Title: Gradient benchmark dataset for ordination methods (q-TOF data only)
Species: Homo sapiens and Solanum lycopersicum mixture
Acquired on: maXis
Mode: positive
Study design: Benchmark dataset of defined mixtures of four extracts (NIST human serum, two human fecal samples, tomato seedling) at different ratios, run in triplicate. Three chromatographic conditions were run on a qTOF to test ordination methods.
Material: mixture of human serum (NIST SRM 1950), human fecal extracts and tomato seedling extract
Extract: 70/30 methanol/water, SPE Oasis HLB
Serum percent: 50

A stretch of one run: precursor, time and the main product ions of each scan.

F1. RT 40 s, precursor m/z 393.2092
'120.0798' '13'
'127.0367' '5'
'131.0523' '6'
'137.0531' '6'
'139.0334' '6'
'144.0774' '14'
'146.9698' '6'
'149.0188' '9'
'150.0213' '11'
'153.0201' '14'
'164.0723' '5'
'165.0533' '9'
'177.0545' '7'
'179.0343' '15'
'193.0277' '7'
'195.0883' '5'
'205.0553' '5'
'223.0601' '39'
'224.0639' '16'
'270.0410' '6'
'275.0592' '6'
'276.1835' '6'
'287.0513' '6'
'329.1770' '6'
'335.1700' '7'
'378.1550' '5'
'391.2110' '5'
'393.2076' '100'

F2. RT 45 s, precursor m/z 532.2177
'104.0522' '5'
'265.0928' '8'
'275.0583' '5'
'275.0930' '14'
'293.0836' '6'
'297.1043' '5'
'319.0768' '4'
'325.1142' '6'
'351.0811' '5'
'473.1419' '100'
'474.1456' '19'
'532.2235' '4'

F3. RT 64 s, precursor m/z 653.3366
'540.0038' '3'
'602.0085' '6'
'609.1039' '3'
'653.3377' '100'

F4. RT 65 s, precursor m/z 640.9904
'239.1338' '5'
'337.2009' '5'
'350.9144' '4'
'393.9717' '9'
'435.9852' '5'
'455.9900' '8'
'518.0034' '13'
'518.9980' '4'
'521.9861' '7'
'540.0092' '5'
'582.0079' '9'
'602.0261' '100'
'603.0236' '10'
'604.0275' '5'
'619.9543' '10'
'640.9912' '8'

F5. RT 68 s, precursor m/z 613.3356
'295.0988' '4'
'311.1851' '3'
'335.1728' '3'
'427.0741' '3'
'613.3423' '100'

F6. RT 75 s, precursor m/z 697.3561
'333.1474' '5'
'602.0213' '6'
'622.0344' '11'
'697.3644' '100'

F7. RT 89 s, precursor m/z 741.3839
'330.4961' '5'
'382.5082' '5'
'622.0294' '11'
'741.3901' '100'

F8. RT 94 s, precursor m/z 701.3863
'181.0486' '4'
'321.0343' '4'
'337.2090' '5'
'622.0251' '13'
'644.0104' '5'
'659.9107' '5'
'699.3859' '4'
'701.3951' '100'

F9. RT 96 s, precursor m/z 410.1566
'123.0761' '3'
'131.0830' '3'
'241.0761' '5'
'242.0827' '3'
'254.0829' '9'
'259.0836' '7'
'267.0908' '4'
'272.0437' '3'
'272.0909' '15'
'273.1098' '9'
'274.1046' '4'
'285.0986' '24'
'286.1060' '4'
'321.2106' '3'
'322.2230' '4'
'339.2219' '17'
'357.2372' '4'
'374.1416' '11'
'392.1508' '38'
'393.1478' '7'
'394.1547' '4'
'410.1601' '100'

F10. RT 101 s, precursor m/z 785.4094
'485.5319' '3'
'785.4112' '100'

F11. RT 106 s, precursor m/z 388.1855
'107.0477' '5'
'112.0892' '7'
'133.0639' '48'
'133.9313' '4'
'134.0709' '5'
'137.0654' '9'
'145.0639' '8'
'151.0370' '4'
'163.0693' '5'
'191.0701' '100'
'192.0734' '13'
'205.0911' '4'
'208.0938' '5'
'215.0739' '6'
'216.0722' '4'
'221.0844' '9'
'229.0979' '4'
'233.1035' '5'
'250.1219' '7'
'269.0692' '6'
'271.0929' '6'
'311.1254' '7'
'353.1494' '12'
'370.1820' '6'
'371.1624' '8'
'372.1635' '6'
'388.1888' '55'

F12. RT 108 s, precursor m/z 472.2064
'110.0714' '11'
'178.0975' '51'
'184.1051' '8'
'196.1077' '100'
'197.1100' '8'
'238.1034' '4'
'253.1043' '4'
'255.0735' '6'
'269.0808' '4'
'335.1364' '4'
'454.2041' '5'
'472.2104' '5'

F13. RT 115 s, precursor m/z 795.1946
'110.0702' '39'
'127.0835' '7'
'209.1040' '11'
'213.0895' '6'
'235.1193' '7'
'263.1395' '100'
'264.1393' '17'
'273.1354' '7'
'283.1389' '7'
'310.1376' '27'
'311.1356' '8'
'350.1440' '7'
'372.1655' '7'
'382.1886' '8'
'400.1948' '9'
'415.2038' '16'
'443.1990' '9'
'464.2229' '11'
'492.2227' '14'
'527.7290' '7'
'540.0046' '8'
'577.2684' '9'
'580.2646' '8'
'655.2803' '12'
'711.9282' '9'
'729.9385' '15'
'731.9224' '7'
'792.3472' '11'

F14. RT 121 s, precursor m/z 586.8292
'83.0593' '6'
'87.0422' '8'
'99.0424' '11'
'101.0582' '10'
'111.0417' '7'
'133.0836' '26'
'134.0894' '6'
'155.0657' '8'
'217.1048' '23'
'229.1561' '6'
'261.1334' '15'
'277.0957' '14'
'305.1541' '7'
'327.1217' '6'
'330.0211' '6'
'349.1830' '21'
'375.1959' '6'
'377.1146' '6'
'383.1501' '7'
'393.2109' '29'
'393.9625' '10'
'456.9794' '6'
'475.9941' '13'
'476.9965' '7'
'547.2831' '6'
'558.0169' '100'
'558.9764' '6'
'559.0208' '7'

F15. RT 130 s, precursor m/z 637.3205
'343.1628' '39'
'344.1716' '100'
'345.1737' '23'
'469.2533' '19'
'470.2600' '9'
'512.2404' '11'
'513.2438' '5'
'602.0199' '6'
'637.3203' '28'

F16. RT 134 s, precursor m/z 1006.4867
'110.0706' '10'
'143.1203' '9'
'155.0821' '16'
'263.1373' '100'
'264.1394' '18'
'301.1280' '10'
'310.1383' '13'
'367.2393' '27'
'381.2088' '9'
'382.1760' '8'
'395.2315' '38'
'396.2269' '9'
'400.1948' '13'
'409.2065' '8'
'418.2086' '9'
'446.2113' '7'
'447.2057' '9'
'464.2092' '32'
'492.2198' '7'
'535.2808' '8'
'545.2498' '7'
'553.2636' '7'
'563.2758' '24'
'564.2792' '11'
'732.8312' '8'
'808.8803' '16'
'809.3832' '15'
'1006.4778' '55'

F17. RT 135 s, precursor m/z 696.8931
'89.0567' '24'
'133.0855' '63'
'149.0589' '18'
'155.0713' '24'
'177.1103' '38'
'184.0738' '17'
'199.1007' '23'
'217.1043' '28'
'221.1368' '21'
'243.1235' '18'
'261.1324' '52'
'270.1374' '18'
'283.1763' '20'
'287.1514' '28'
'305.1566' '46'
'349.1771' '88'
'350.1846' '22'
'393.2095' '49'
'419.2146' '24'
'437.2344' '72'
'481.2601' '100'
'503.2358' '19'
'525.2872' '39'
'526.2934' '32'
'547.2718' '18'
'551.2616' '18'
'569.3008' '17'
'622.0308' '50'

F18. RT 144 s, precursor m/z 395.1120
'123.0822' '5'
'133.0660' '9'
'197.1322' '4'
'214.1227' '4'
'221.1131' '5'
'229.0520' '4'
'245.0438' '35'
'257.0424' '100'
'258.0464' '17'
'337.2109' '7'
'339.2083' '5'
'348.1363' '5'
'377.1017' '18'

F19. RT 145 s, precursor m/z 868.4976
'129.1008' '2'
'159.0908' '2'
'201.1160' '1'
'331.0873' '1'
'413.1418' '1'
'430.0996' '1'
'690.3405' '1'
'868.5060' '100'

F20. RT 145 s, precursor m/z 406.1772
'144.0810' '11'
'151.0426' '4'
'216.1003' '4'
'254.0720' '4'
'261.1031' '100'
'262.1060' '21'
'263.1156' '5'
'289.0690' '5'
'289.0987' '12'
'298.1447' '5'
'337.2000' '7'
'339.2165' '6'
'357.2234' '7'
'360.1707' '5'

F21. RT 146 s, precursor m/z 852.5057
'137.0603' '1'
'180.1025' '1'
'622.0450' '1'
'852.5084' '100'

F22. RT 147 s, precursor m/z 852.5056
'123.0456' '1'
'133.0849' '2'
'155.0736' '1'
'176.0528' '1'
'231.1010' '1'
'261.1380' '1'
'430.3276' '2'
'448.3222' '1'
'481.2591' '1'
'569.3138' '1'
'622.0252' '1'
'807.9816' '1'
'850.4836' '1'
'850.9744' '1'
'852.5086' '100'

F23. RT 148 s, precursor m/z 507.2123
'123.0443' '5'
'129.1050' '5'
'130.0682' '4'
'133.0635' '25'
'154.0617' '11'
'158.0969' '100'
'159.0971' '15'
'165.0557' '34'
'166.0551' '11'
'168.0795' '13'
'178.0863' '5'
'180.0689' '7'
'185.1013' '5'
'188.0690' '39'
'189.0651' '5'
'197.0914' '5'
'214.0520' '5'
'214.0871' '58'
'231.1136' '34'
'232.1142' '9'
'265.1315' '5'
'285.1132' '28'
'286.1157' '8'
'303.1136' '10'
'329.1091' '5'
'337.1259' '5'
'367.1119' '4'
'492.1057' '6'

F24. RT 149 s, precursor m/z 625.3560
'344.1723' '5'
'393.9706' '4'
'468.2477' '8'
'477.9898' '6'
'540.0059' '15'
'541.0082' '4'
'558.0162' '5'
'593.3320' '4'
'622.0283' '100'
'623.0313' '30'

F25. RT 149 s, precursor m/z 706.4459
'143.1150' '7'
'156.0724' '5'
'180.0988' '6'
'183.1064' '5'
'221.0816' '5'
'264.0987' '5'
'271.1016' '5'
'275.1009' '7'
'283.1125' '5'
'307.1600' '5'
'316.1702' '5'
'339.0770' '7'
'367.1270' '6'
'371.0448' '6'
'371.1306' '6'
'375.1514' '6'
'602.0408' '5'
'622.0358' '8'
'702.4183' '5'
'704.3243' '7'
'706.4520' '100'

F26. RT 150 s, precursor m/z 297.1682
'108.0796' '7'
'120.0793' '13'
'124.0742' '14'
'126.0898' '10'
'136.0741' '19'
'158.0534' '7'
'164.0670' '46'
'166.0828' '8'
'178.0828' '12'
'180.0993' '19'
'181.0853' '7'
'181.1046' '8'
'189.0520' '8'
'210.1194' '7'
'211.1243' '33'
'212.1283' '25'
'213.1363' '14'
'224.1310' '15'
'225.1447' '19'
'226.1478' '8'
'227.1518' '11'
'269.1284' '16'
'270.1339' '16'
'271.1454' '14'
'283.1414' '22'
'284.1546' '9'
'285.1580' '100'
'286.1612' '37'

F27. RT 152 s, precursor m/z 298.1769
'122.0960' '10'
'124.0744' '21'
'126.0906' '31'
'134.0950' '10'
'136.0728' '7'
'148.0743' '8'
'152.0692' '28'
'160.0756' '8'
'166.0865' '65'
'178.0859' '29'
'180.1014' '35'
'197.1063' '7'
'198.1152' '12'
'211.1226' '32'
'212.1299' '42'
'213.1375' '44'
'214.1423' '9'
'225.1384' '41'
'226.1442' '13'
'227.1512' '16'
'267.1501' '7'
'269.1287' '13'
'270.1371' '12'
'271.1435' '24'
'272.1508' '32'
'273.1549' '8'
'285.1585' '100'
'286.1622' '20'

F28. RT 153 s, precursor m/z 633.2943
'99.0437' '8'
'136.1120' '4'
'237.1391' '4'
'271.0943' '4'
'305.1963' '5'
'336.0814' '5'
'337.2021' '5'
'344.1717' '6'
'345.1826' '7'
'383.1274' '25'
'384.1293' '9'
'399.0971' '6'
'400.0995' '5'
'401.1375' '100'
'402.1373' '25'
'403.1416' '5'
'445.2048' '5'
'470.2654' '19'
'471.2689' '7'
'508.2147' '83'
'509.1487' '4'
'509.2129' '17'
'526.2165' '16'
'527.2395' '8'
'540.0136' '5'
'595.3417' '9'
'622.0247' '14'
'633.2974' '44'

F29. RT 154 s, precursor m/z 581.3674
'120.0753' '6'
'152.1077' '16'
'164.1044' '5'
'177.0823' '4'
'180.0986' '8'
'233.0955' '6'
'270.1436' '5'
'281.1257' '4'
'331.2033' '58'
'332.2010' '10'
'367.1440' '5'
'456.2054' '5'
'456.2832' '100'
'457.2874' '36'
'458.2988' '7'
'581.3683' '50'

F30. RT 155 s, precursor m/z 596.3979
'166.0849' '6'
'344.1707' '5'
'345.1798' '69'
'346.1830' '15'
'470.2646' '100'
'471.2676' '32'
'472.2706' '5'

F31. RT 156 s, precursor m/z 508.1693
'111.0432' '5'
'113.9628' '6'
'123.0449' '8'
'166.0854' '5'
'227.0841' '14'
'229.0695' '5'
'230.0755' '5'
'234.0761' '5'
'237.0715' '7'
'251.0771' '6'
'255.0748' '5'
'263.0778' '5'
'265.0707' '9'
'279.0724' '6'
'281.0928' '8'
'282.0991' '5'
'283.1160' '5'
'291.0761' '19'
'292.0791' '6'
'299.1005' '27'
'309.0877' '100'
'310.0877' '18'
'327.0999' '20'
'346.1103' '5'
'367.1469' '7'
'418.1497' '6'
'490.1621' '13'
'508.1727' '7'

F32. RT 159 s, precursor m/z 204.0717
'126.0449' '13'
'139.0519' '25'
'140.0596' '26'
'143.0829' '12'
'152.0632' '13'
'155.0609' '14'
'156.0739' '14'
'161.0103' '12'
'166.0626' '19'
'167.0497' '18'
'167.0716' '100'
'168.0540' '45'
'169.0634' '14'
'171.0661' '14'
'175.0181' '27'
'178.0643' '21'
'184.0805' '19'
'188.0338' '14'
'189.0130' '29'
'190.0141' '14'
'192.0353' '17'
'193.0515' '17'
'194.0597' '46'
'195.0305' '17'
'195.0687' '16'
'200.0242' '38'
'201.0327' '14'
'202.0146' '14'

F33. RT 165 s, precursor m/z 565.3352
'133.0668' '14'
'139.0372' '7'
'141.1014' '6'
'151.0395' '13'
'181.0479' '9'
'215.0304' '11'
'245.0377' '12'
'246.0474' '7'
'255.1476' '15'
'287.1789' '11'
'299.1701' '9'
'300.1819' '16'
'301.1498' '7'
'315.1083' '8'
'315.1707' '100'
'316.1739' '29'
'394.2133' '12'
'412.2554' '23'
'422.1844' '7'
'422.2425' '66'
'423.2470' '50'
'424.2523' '13'
'440.2520' '17'
'441.2626' '32'
'442.2699' '8'
'547.3348' '15'
'548.3350' '8'
'563.3388' '10'

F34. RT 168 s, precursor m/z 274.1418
'91.0555' '5'
'103.0536' '6'
'105.0667' '7'
'115.0526' '38'
'116.0585' '5'
'119.0490' '6'
'123.0413' '22'
'133.0598' '20'
'134.0673' '6'
'143.0486' '21'
'147.0428' '30'
'150.0897' '5'
'151.0950' '6'
'152.1026' '11'
'157.0998' '5'
'161.0605' '35'
'162.0628' '5'
'171.0461' '21'
'189.0546' '100'
'190.0542' '11'
'274.1439' '9'

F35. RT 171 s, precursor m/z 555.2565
'137.0561' '4'
'180.1040' '4'
'213.1364' '5'
'227.1163' '4'
'240.0948' '5'
'241.1307' '5'
'271.1407' '4'
'299.1576' '3'
'317.1769' '5'
'367.1671' '5'
'374.1901' '3'
'376.2160' '3'
'388.1670' '3'
'390.1914' '3'
'401.2778' '4'
'402.1561' '4'
'453.2222' '3'
'454.2454' '3'
'467.2330' '3'
'469.2620' '6'
'482.2220' '6'
'496.2565' '3'
'511.2188' '4'
'511.2758' '8'
'527.2686' '5'
'537.2339' '5'
'553.2371' '13'
'555.2610' '100'

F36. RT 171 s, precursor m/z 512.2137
'86.0499' '6'
'107.0459' '10'
'121.0636' '6'
'132.0779' '8'
'136.0781' '6'
'210.0995' '5'
'228.9629' '8'
'236.1037' '8'
'252.1312' '5'
'261.1009' '10'
'267.1253' '7'
'269.1059' '6'
'269.1839' '6'
'274.1012' '5'
'294.1370' '6'
'320.1368' '5'
'367.1424' '100'
'368.1447' '32'
'369.1497' '11'
'389.1683' '8'
'395.1418' '19'
'396.1465' '8'
'432.1796' '5'
'466.2209' '6'
'467.2151' '5'
'492.2529' '5'
'512.2158' '44'

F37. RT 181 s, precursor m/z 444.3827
'110.0645' '3'
'128.0649' '3'
'135.0438' '3'
'136.1051' '3'
'142.0677' '3'
'149.0940' '5'
'151.0480' '4'
'161.1309' '7'
'165.0883' '3'
'168.1001' '3'
'178.0807' '4'
'180.1028' '4'
'222.1190' '3'
'223.1172' '3'
'255.1718' '3'
'255.2123' '5'
'271.2076' '12'
'273.2189' '3'
'275.2366' '3'
'287.1360' '3'
'295.1580' '3'
'299.1371' '3'
'301.1458' '5'
'302.1542' '3'
'381.2018' '3'
'428.3167' '9'
'442.3322' '4'
'444.3848' '100'

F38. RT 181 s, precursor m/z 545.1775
'299.1744' '62'
'300.1827' '100'
'389.1009' '8'
'424.2609' '9'
'425.2631' '15'
'509.1557' '7'
'527.1704' '4'

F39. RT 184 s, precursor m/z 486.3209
'121.0646' '4'
'161.0952' '6'
'161.1315' '17'
'165.0900' '5'
'178.1224' '6'
'255.2103' '19'
'273.2209' '54'
'383.2941' '32'
'412.3203' '34'
'430.3307' '100'
'472.3412' '15'

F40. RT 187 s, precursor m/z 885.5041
'155.0713' '6'
'180.1082' '4'
'181.0625' '4'
'189.0836' '6'
'193.0399' '4'
'217.0806' '4'
'219.0616' '3'
'230.1161' '4'
'274.1001' '4'
'315.0493' '4'
'343.1695' '18'
'344.1776' '7'
'456.2468' '7'
'468.2512' '23'
'469.2558' '10'
'470.2448' '4'
'539.1603' '3'
'581.3455' '3'
'591.3226' '5'
'593.3303' '22'
'594.3274' '11'
'634.6028' '3'
'760.4394' '21'
'761.4305' '8'
'762.4458' '4'
'883.3981' '3'
'883.4973' '10'
'885.5125' '100'

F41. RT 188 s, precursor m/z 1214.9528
'121.0254' '5'
'129.1000' '5'
'138.0520' '8'
'144.0634' '7'
'155.0688' '21'
'167.0334' '8'
'168.0625' '6'
'173.0847' '7'
'179.0333' '6'
'186.0758' '24'
'189.0896' '10'
'196.0634' '6'
'197.0446' '10'
'204.0850' '31'
'213.1106' '5'
'214.0692' '6'
'215.0528' '5'
'217.0805' '25'
'232.0811' '8'
'256.0795' '15'
'274.0923' '100'
'275.0962' '13'
'288.1289' '7'
'292.1051' '27'
'366.1327' '6'
'399.1547' '5'
'417.1601' '7'
'495.1781' '6'

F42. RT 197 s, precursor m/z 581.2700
'107.0496' '4'
'136.1110' '7'
'159.0952' '9'
'170.0979' '4'
'217.0972' '4'
'226.1038' '4'
'237.1094' '4'
'259.1817' '7'
'268.0970' '5'
'271.0992' '4'
'309.1478' '6'
'315.1573' '4'
'329.1834' '5'
'386.1813' '4'
'398.0786' '4'
'422.2697' '4'
'458.2539' '4'
'504.2163' '4'
'507.1470' '4'
'508.2432' '4'
'538.2667' '10'
'539.2568' '14'
'540.2403' '4'
'556.2700' '5'
'563.2617' '7'
'567.2721' '4'
'579.3516' '5'
'581.2767' '100'

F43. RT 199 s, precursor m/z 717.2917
'102.0530' '6'
'111.0686' '5'
'141.0517' '5'
'168.1045' '7'
'173.0877' '4'
'180.0992' '12'
'184.0703' '6'
'196.0688' '6'
'197.0768' '5'
'207.0864' '5'
'214.0890' '5'
'225.1352' '6'
'226.1392' '5'
'261.1205' '5'
'272.1178' '5'
'297.1209' '5'
'299.1510' '7'
'302.1171' '4'
'331.1934' '6'
'355.1331' '6'
'441.7082' '6'
'564.6807' '5'
'579.2494' '7'
'580.2734' '12'
'581.2786' '6'
'593.3181' '5'
'622.0264' '5'
'717.2922' '100'

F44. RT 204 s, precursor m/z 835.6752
'161.1324' '4'
'353.2332' '14'
'354.2289' '5'
'400.3545' '100'
'401.3597' '38'
'443.1844' '5'
'482.1777' '9'
'505.1661' '6'
'543.2934' '5'

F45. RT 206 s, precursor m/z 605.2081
'315.0501' '21'
'406.0920' '7'
'479.1199' '6'
'480.1284' '100'
'481.1309' '28'
'605.2083' '7'

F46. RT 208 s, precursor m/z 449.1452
'86.0577' '5'
'95.0827' '5'
'121.0989' '4'
'123.0427' '7'
'133.1007' '6'
'147.1186' '5'
'169.1027' '5'
'175.0140' '4'
'197.0978' '4'
'227.0527' '4'
'258.0327' '17'
'260.0308' '8'
'286.0264' '100'
'287.0269' '24'
'288.0214' '29'
'318.0506' '19'
'319.0591' '7'
'320.0477' '7'
'337.0285' '19'
'346.0840' '6'
'379.3024' '7'
'393.0851' '8'

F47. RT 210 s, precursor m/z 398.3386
'98.0948' '1'
'398.3404' '100'

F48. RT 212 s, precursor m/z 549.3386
'119.0819' '5'
'123.0778' '5'
'126.0897' '7'
'166.0884' '5'
'180.1001' '6'
'187.1229' '7'
'229.1309' '5'
'245.1619' '7'
'257.1668' '44'
'258.1662' '7'
'285.1581' '15'
'286.1624' '7'
'299.1775' '35'
'300.1832' '100'
'301.1855' '26'
'364.2338' '8'
'395.2274' '5'
'406.2485' '7'
'407.2402' '7'
'422.2425' '6'
'423.2481' '6'
'424.2570' '98'
'425.2612' '55'
'426.2018' '5'
'426.2776' '7'
'491.2342' '5'
'547.3588' '19'
'549.3448' '84'

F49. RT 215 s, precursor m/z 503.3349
'255.1859' '100'
'256.1911' '43'
'257.1967' '13'
'273.2233' '5'
'378.2530' '6'
'379.2623' '14'
'380.2664' '9'
'444.3125' '5'
'503.3350' '8'

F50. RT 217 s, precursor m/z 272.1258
'103.0527' '4'
'115.0521' '29'
'116.0572' '8'
'135.0434' '41'
'136.0469' '5'
'143.0496' '46'
'159.0440' '14'
'171.0437' '16'
'173.0602' '13'
'190.0433' '4'
'201.0550' '100'
'202.0582' '8'

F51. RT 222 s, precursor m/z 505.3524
'241.1669' '5'
'255.1856' '100'
'256.1924' '73'
'257.1977' '13'
'380.2674' '9'
'381.2775' '11'
'382.2811' '7'
'503.3459' '5'
'505.3520' '10'
